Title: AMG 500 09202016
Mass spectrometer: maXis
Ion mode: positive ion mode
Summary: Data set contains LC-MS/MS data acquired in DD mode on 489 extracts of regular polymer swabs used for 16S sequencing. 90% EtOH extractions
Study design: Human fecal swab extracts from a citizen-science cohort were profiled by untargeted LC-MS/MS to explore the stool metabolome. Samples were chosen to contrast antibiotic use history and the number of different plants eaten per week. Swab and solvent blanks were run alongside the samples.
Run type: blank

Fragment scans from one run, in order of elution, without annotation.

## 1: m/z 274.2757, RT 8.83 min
177.9469 6
204.1263 10
217.1940 10
220.2089 6
227.1809 9
235.1632 4
255.2112 8
274.2783 100

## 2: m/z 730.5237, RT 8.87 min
87.0431 9
202.1170 6
203.1034 5
211.1003 5
237.0766 7
239.0917 25
241.1082 5
258.1040 5
294.1356 6
295.1350 6
365.2070 5
369.2265 8
391.2859 11
392.2910 6
477.3170 13
478.3133 5
674.4704 4
686.4436 5
727.4805 10
727.9690 8
728.5085 24
730.5247 100

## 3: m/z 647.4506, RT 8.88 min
87.0419 3
117.0941 2
137.0646 2
165.0588 3
166.0841 2
175.0404 3
193.0550 2
211.0673 2
213.0784 11
304.1575 2
363.1754 2
371.2339 2
457.3426 2
476.3023 4
519.3543 4
535.3295 4
537.3025 2
585.3686 2
644.4289 3
644.4965 2
644.5927 2
647.4481 100

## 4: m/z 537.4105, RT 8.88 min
85.1001 5
97.1036 3
101.0604 2
101.0730 3
121.1017 3
125.1354 2
135.1131 2
181.9881 2
198.1877 2
247.2088 2
265.2553 6
267.0412 2
281.2942 12
282.2790 60
283.2323 3
283.2825 5
299.3071 25
307.1169 2
488.7255 2
503.8797 2
504.3691 2
537.4105 100

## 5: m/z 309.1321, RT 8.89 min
121.0638 13
139.1494 8
175.1418 16
195.9301 10
199.1550 8
224.9817 9
226.9606 7
231.9531 9
240.9742 16
270.2787 5
307.1806 9
309.1338 100

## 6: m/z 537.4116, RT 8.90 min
77.1101 5
83.0852 4
185.1335 5
185.1511 5
238.0975 4
254.2469 4
256.2607 5
257.2502 4
265.2551 10
266.2646 4
281.2957 10
282.2799 100
283.1868 5
283.2849 19
299.3049 48
300.2352 4
300.3074 11
328.2061 4
375.3648 4
455.8053 4
505.1508 4
537.4131 55

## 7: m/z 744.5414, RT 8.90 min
175.1316 5
251.0919 6
270.1458 5
288.1281 6
294.1336 5
300.0650 5
306.2831 8
308.1498 8
312.1425 6
352.1873 6
390.1567 5
408.1617 6
460.2658 12
461.2695 5
520.2852 10
521.3052 6
572.3959 7
632.4068 16
633.4289 6
666.5381 7
742.5193 26
744.5377 100

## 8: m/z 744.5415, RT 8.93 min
173.1627 7
192.1353 6
205.0854 7
234.1497 9
251.0924 23
262.1485 13
305.1740 7
346.1221 7
382.2159 6
408.1669 7
460.2685 11
461.2751 7
518.2654 10
520.2877 16
572.3954 22
632.4005 8
633.4014 9
636.3969 6
684.5316 9
685.5086 9
742.5241 24
744.5406 100

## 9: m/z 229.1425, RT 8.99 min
89.9390 17
95.0817 10
99.0801 16
107.0913 16
129.0927 14
132.9909 14
135.1137 11
142.9871 5
144.9879 13
175.1471 17
180.0738 14
181.9759 8
184.2113 17
193.1526 13
212.1623 6
212.2423 17
229.1415 100

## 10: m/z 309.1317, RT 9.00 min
80.9450 7
136.9958 13
148.1419 3
154.0161 9
158.0206 13
160.1200 14
163.1471 7
170.1497 9
211.1705 8
214.9557 6
220.9013 9
233.0847 9
234.1111 10
245.0646 5
255.1382 8
266.1134 6
293.2752 8
307.1927 9
309.1321 100

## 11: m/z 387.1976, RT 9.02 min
80.9472 9
97.0645 17
97.0990 12
109.0984 13
161.9704 12
165.1626 20
192.1819 12
202.9936 16
219.0207 10
284.8058 14
285.0920 13
286.9096 12
317.8148 9
324.0061 10
343.8069 12
351.3709 9
384.2742 11
385.0993 17
385.2210 26
385.2589 56
385.3496 29
387.2031 100

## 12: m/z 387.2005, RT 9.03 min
80.9497 12
82.9437 10
90.9752 10
135.1202 13
162.9102 10
167.1438 10
177.1650 12
181.9684 4
217.0371 10
222.2311 13
230.0186 10
243.1642 9
299.0636 9
301.2813 11
339.3420 12
341.0504 9
367.3285 10
385.2540 89
385.3498 13
385.3769 10
387.1986 100

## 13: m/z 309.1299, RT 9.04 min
87.0444 7
120.9660 4
125.1290 6
134.0586 4
140.0319 5
158.0869 7
158.9626 6
161.0453 5
180.1019 5
181.1564 5
182.1633 5
207.1126 6
210.9600 5
223.2019 5
238.9152 7
240.9937 6
261.2271 6
267.0318 4
296.1170 8
307.1253 6
307.2145 5
309.1312 100

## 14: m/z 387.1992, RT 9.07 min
92.9459 8
163.1468 6
165.1392 5
188.1049 6
190.9252 5
225.0460 8
246.1796 10
249.1085 6
268.2680 8
304.3074 9
340.3474 4
343.3421 9
355.2920 12
385.2578 16
385.2880 11
385.3365 7
385.3820 6
387.1976 100

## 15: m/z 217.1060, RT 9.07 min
89.0600 76
100.0709 27
137.1066 89
151.9378 64
164.1584 100
182.1614 76

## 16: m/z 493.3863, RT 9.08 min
82.9846 2
98.9850 22
110.1068 3
116.9947 4
164.0047 2
169.1789 3
212.1519 3
235.2473 3
245.1288 3
263.0055 2
311.3084 3
313.2652 2
381.1429 3
381.2602 7
382.2614 3
435.3581 2
477.3673 3
484.8250 3
487.9924 4
490.8038 2
491.2815 2
493.3893 100

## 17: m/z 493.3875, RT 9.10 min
82.9889 3
98.9615 3
98.9855 21
116.9968 3
195.1285 3
227.9566 2
259.1240 3
262.8275 2
270.3185 3
286.8586 3
365.1899 3
381.2591 7
381.3110 2
382.2715 2
437.2452 2
470.4166 3
475.8270 2
490.4095 3
491.1259 3
491.3623 3
491.4290 4
493.3869 100

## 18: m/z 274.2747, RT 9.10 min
80.9460 13
106.0878 11
218.1853 5
230.1439 22
231.2563 13
254.2528 24
272.2562 11
274.2711 100

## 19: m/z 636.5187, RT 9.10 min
102.1304 5
117.0888 13
133.0886 7
135.1157 6
147.1182 5
163.1117 23
164.1189 9
168.0977 5
190.1259 15
192.1376 8
208.1314 5
218.1232 5
225.0722 7
236.1297 20
238.1079 5
262.1106 12
264.1219 100
265.1255 29
280.1163 14
282.1338 48
293.1936 6
633.6046 8

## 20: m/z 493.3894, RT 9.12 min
82.9835 7
98.9834 36
104.9934 7
113.1309 9
116.9962 7
121.1078 9
189.1561 7
207.1698 8
229.1040 9
231.7836 8
241.1813 8
248.2097 6
267.1656 9
269.2937 10
270.3201 8
297.2639 7
388.7407 8
437.2075 7
460.8262 12
489.8012 7
490.2564 8
493.3891 100

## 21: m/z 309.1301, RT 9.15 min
80.9478 9
83.0846 16
124.0856 8
187.9216 16
213.0901 14
228.9700 9
230.1577 8
245.0275 7
256.2644 11
268.3023 18
291.1526 8
307.2538 12
309.1284 100

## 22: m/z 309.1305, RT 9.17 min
97.0625 17
124.0898 11
128.1029 10
167.1798 11
182.1583 11
192.9091 7
199.1368 15
243.2092 12
261.9300 9
268.3010 13
273.0971 11
292.2585 8
307.1087 16
307.1916 18
307.2248 5
309.1306 100

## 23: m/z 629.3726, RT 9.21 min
89.0604 4
95.0830 5
99.0816 4
121.1008 5
134.0565 4
135.0854 5
149.1299 7
180.0836 4
191.1433 5
219.1724 8
328.0810 8
353.0417 6
355.2224 5
358.7977 4
372.1067 4
402.1328 5
416.8860 4
458.2027 4
586.3974 5
609.5145 6
627.3268 6
629.3718 100

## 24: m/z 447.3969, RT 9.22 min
80.9481 19
82.9875 100
89.0623 15
97.0643 19
99.1192 20
113.1271 9
115.0724 13
122.0776 13
127.1461 13
165.1638 23
174.9882 15
181.0906 22
183.0571 14
225.0432 18
233.1998 9
341.1924 36
359.0224 10
374.1709 15
399.2083 11
400.2386 13
445.2426 87
445.3093 44

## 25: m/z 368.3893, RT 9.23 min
85.0637 12
88.0753 7
96.0812 5
115.0990 8
116.1011 5
137.1381 8
183.0987 4
229.1919 5
284.3011 9
324.3120 6
324.7964 4
325.2907 7
325.3826 6
343.2234 10
351.3017 7
366.1556 6
368.3915 100

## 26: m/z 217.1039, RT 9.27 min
80.9463 10
95.0729 6
123.0666 11
126.0525 6
160.0995 9
171.9799 9
190.0950 9
201.1341 6
217.1058 100

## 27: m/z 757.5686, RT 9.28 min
95.0891 5
99.0786 5
203.1037 5
246.1081 6
299.0612 5
301.1149 5
320.1007 6
376.2416 5
388.2455 6
431.2445 21
432.2514 20
433.2320 9
515.3162 9
515.3760 14
516.3662 7
533.3207 8
544.3719 7
583.4339 5
645.4412 24
646.4458 6
753.9680 5
757.5679 100

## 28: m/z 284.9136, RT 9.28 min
80.9486 100
88.0730 47
115.9620 49
116.9724 69
117.9752 82
118.9634 49
121.0988 43
126.9630 69
129.0933 63
163.1482 43
212.8806 55
228.0938 67
228.8911 71
233.9009 55
234.9016 73
244.1489 92
246.8998 71
251.9149 51
259.9018 61
261.8821 51
269.9167 78
279.9060 49

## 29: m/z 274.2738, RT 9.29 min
102.0902 7
174.9754 13
230.2485 10
254.2475 10
274.2766 100

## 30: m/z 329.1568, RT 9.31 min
84.0525 11
98.9817 26
166.0907 8
207.1193 13
310.3172 15
327.2478 13
327.3777 10
329.1582 100

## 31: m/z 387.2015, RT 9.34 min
85.0912 5
93.0636 9
142.1239 7
168.0675 8
223.0559 8
230.0538 14
283.1445 5
322.2836 4
338.3481 10
339.3439 12
341.1899 14
343.2334 5
385.2546 32
385.3336 8
387.1997 100

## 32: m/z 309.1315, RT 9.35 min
81.0707 8
85.1009 7
177.1320 12
267.0237 12
307.0978 12
307.1782 11
307.2297 9
307.2646 14
309.1314 100

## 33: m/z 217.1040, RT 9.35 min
80.9488 9
82.9468 7
121.0979 9
137.0804 10
147.0857 11
157.0261 11
176.1039 13
203.0749 14
217.1051 100

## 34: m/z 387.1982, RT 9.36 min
108.0814 7
181.9835 5
186.9834 6
234.0132 8
262.1435 4
291.3008 11
295.1885 7
321.2477 10
339.3418 10
341.1975 10
355.2833 7
385.2500 13
385.2930 6
387.1987 100

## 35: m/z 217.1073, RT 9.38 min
127.9197 32
134.0758 100
146.0559 66
169.9544 51
196.1443 79
198.1500 66
201.1341 45

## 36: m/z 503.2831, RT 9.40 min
93.0710 7
95.0889 9
254.2417 6
287.1438 7
311.2893 7
399.2343 7
445.2846 8
452.4370 4
457.2907 19
459.3072 7
466.1358 6
500.3908 8
500.4962 11
501.2386 6
501.3373 33
501.3811 7
503.2801 100

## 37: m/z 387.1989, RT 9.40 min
89.0774 9
177.0905 8
210.0734 13
245.2261 8
296.1895 7
321.3175 21
322.3222 12
328.0811 8
340.3572 11
341.1849 5
342.1811 9
365.0295 11
368.3548 14
381.9862 8
385.1654 5
385.2630 94
387.2000 100

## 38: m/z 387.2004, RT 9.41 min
83.0475 5
84.0887 4
192.1805 3
209.9252 6
251.1970 3
265.2166 3
275.2729 3
309.2708 4
339.2112 2
339.3619 10
341.1999 18
383.2351 4
383.9516 3
385.1201 3
385.2518 19
385.4145 4
387.1996 100

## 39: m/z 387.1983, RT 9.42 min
135.9902 8
154.0702 4
223.0388 4
256.2636 8
269.2445 5
283.1514 20
341.1946 18
344.2354 7
385.2610 54
385.3794 7
387.1976 100

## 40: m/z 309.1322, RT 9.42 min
83.0847 7
97.1049 9
114.0516 9
185.0590 8
188.1242 4
217.8441 9
224.1422 6
248.9477 5
268.3069 21
307.1617 5
307.2028 4
309.1317 100

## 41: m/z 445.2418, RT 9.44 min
101.0938 7
115.0765 6
136.1156 6
167.0542 5
245.1872 10
265.1965 6
290.0850 8
297.1171 5
341.1868 6
359.0290 7
361.1161 7
379.1619 3
399.2286 8
400.2429 6
419.9741 8
425.3958 6
442.4399 4
443.1852 4
443.2917 9
443.3360 40
443.4156 7
445.2408 100

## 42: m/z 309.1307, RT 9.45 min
80.9482 8
84.0879 9
85.0991 13
109.0981 8
111.0429 13
170.1178 12
206.1091 7
209.1191 7
222.0583 10
238.1396 8
307.0931 6
309.1311 100

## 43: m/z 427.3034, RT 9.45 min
89.1128 3
158.1000 7
158.1296 8
184.1390 8
239.0567 8
341.2101 9
379.9777 7
381.9627 7
385.1516 4
393.3011 7
405.7034 3
406.3280 9
408.3804 4
411.4008 6
424.8310 7
425.1336 6
425.2980 23
427.3022 100

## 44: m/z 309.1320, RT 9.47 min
100.0750 12
120.8521 5
136.1042 16
156.8914 20
160.0905 12
161.0561 9
208.1712 4
244.2172 8
246.0981 9
263.1245 12
307.2249 13
307.2670 8
309.1302 100

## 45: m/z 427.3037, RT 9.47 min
81.1048 4
97.0989 6
105.0718 8
172.1156 8
184.1333 7
184.8870 6
231.0882 9
239.1411 6
246.0363 4
265.2492 6
266.9804 5
298.2281 6
298.3077 3
358.8040 6
386.9755 6
396.3297 6
408.3953 4
411.4036 7
425.2904 21
425.3238 10
427.3027 100

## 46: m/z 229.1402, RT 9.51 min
97.0650 15
111.0803 15
118.9671 11
120.9784 24
131.0564 19
152.1530 18
163.9671 19
164.9615 6
175.1497 12
212.1633 20
229.1378 100

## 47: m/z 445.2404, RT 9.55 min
274.2733 5
301.1574 7
311.2180 9
353.2204 11
376.2431 6
399.2304 9
442.3464 8
443.3351 28
445.2399 100

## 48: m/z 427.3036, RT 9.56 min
107.0827 6
111.1139 8
171.1362 5
210.8819 6
233.2333 7
265.2488 9
366.8610 4
393.6559 8
401.9843 5
408.3627 4
408.3889 5
423.5000 4
424.4530 4
425.2049 5
425.2888 19
425.4597 26
427.3004 100

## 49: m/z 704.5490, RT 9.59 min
83.0865 6
117.0905 13
145.0831 7
161.9856 5
186.1249 9
190.1227 8
214.1442 5
227.1059 7
235.1338 8
240.1439 7
280.1467 7
286.1449 18
304.1587 6
322.1646 36
350.1641 12
388.2827 6
429.2859 12
434.2824 13
462.2865 12
463.2952 11
662.6249 6
704.5447 100

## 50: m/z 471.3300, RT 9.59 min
108.0770 10
142.1681 11
160.0237 4
191.0476 4
218.0124 7
331.9641 12
333.2534 6
377.3200 4
381.8221 12
468.4205 6
469.1353 6
469.3070 13
469.3804 18
471.3327 100

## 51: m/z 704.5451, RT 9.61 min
81.0305 10
87.0448 12
188.1070 5
190.1216 22
227.1079 5
245.1180 8
286.1453 16
302.2120 5
304.1562 22
322.1342 5
322.1663 39
332.1483 6
350.1643 20
371.7415 6
409.8552 5
434.2919 12
447.2921 5
462.2885 25
463.2883 5
574.4012 7
622.0433 5
704.5440 100

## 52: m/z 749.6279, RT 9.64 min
82.0341 1
87.0426 1
99.1185 1
101.0693 1
102.1296 1
169.0507 1
176.1391 1
283.2672 1
284.2677 1
311.2946 2
312.2348 1
312.2941 2
313.3021 1
427.1942 1
444.3620 1
598.3953 1
746.6865 1
747.4976 2
749.6257 100

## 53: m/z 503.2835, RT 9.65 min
116.9706 6
168.0789 6
183.0650 6
233.2072 8
270.0022 7
311.2987 6
316.9425 5
340.2619 7
353.2299 7
357.1934 7
395.3299 6
399.2366 16
457.2728 17
458.2784 8
459.2800 7
463.0003 6
500.3555 8
501.3411 28
501.3849 8
501.4240 7
501.5466 6
503.2810 100

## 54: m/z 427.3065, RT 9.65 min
119.0858 7
133.0190 5
185.1691 9
258.0502 4
272.1630 6
311.2889 5
333.0738 4
385.1927 2
409.1136 5
409.2644 4
409.3586 4
425.2880 14
427.3027 100

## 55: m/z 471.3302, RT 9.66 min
81.0712 8
149.1318 12
175.1526 11
177.1673 10
188.1499 15
380.0794 7
386.9727 9
427.4349 9
469.3438 6
471.3261 100

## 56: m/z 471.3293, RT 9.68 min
79.0492 5
195.0175 7
207.2133 6
230.2525 7
258.2458 4
279.7669 5
284.1641 3
469.3102 11
469.3514 8
471.3272 100

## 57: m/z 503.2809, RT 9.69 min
125.1341 10
145.1021 18
225.0401 6
230.0976 19
247.2428 12
355.2441 11
399.9189 7
400.3814 4
419.3759 7
458.2849 12
459.2791 20
498.4510 4
500.5040 9
500.7199 10
501.3331 11
501.3828 35
503.2878 100

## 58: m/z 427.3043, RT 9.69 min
83.0839 4
272.1946 7
320.2945 2
359.2574 5
385.1824 3
404.0900 4
411.3444 9
424.3228 5
424.4797 6
425.2796 12
425.3604 5
427.3017 100

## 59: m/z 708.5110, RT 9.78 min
147.1190 5
251.0502 6
307.1059 4
327.0791 22
328.0826 7
383.1423 14
384.1395 4
439.2040 53
440.2086 17
495.2680 100
496.2698 27
497.2772 4
551.3319 19
552.3335 12
607.3903 15
608.4010 11
663.4537 87
664.4557 38
665.4583 11
687.4669 10
688.4749 6
708.5182 22

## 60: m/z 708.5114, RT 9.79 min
147.1141 4
148.1223 4
251.0470 13
307.1120 6
327.0791 45
328.0853 13
383.1398 19
384.1408 6
439.2024 43
440.2059 7
441.2156 4
495.2657 84
496.2702 33
551.3264 16
552.3350 5
607.3958 22
608.4035 7
663.4552 100
664.4567 40
665.4612 9
687.4692 12
708.5153 10
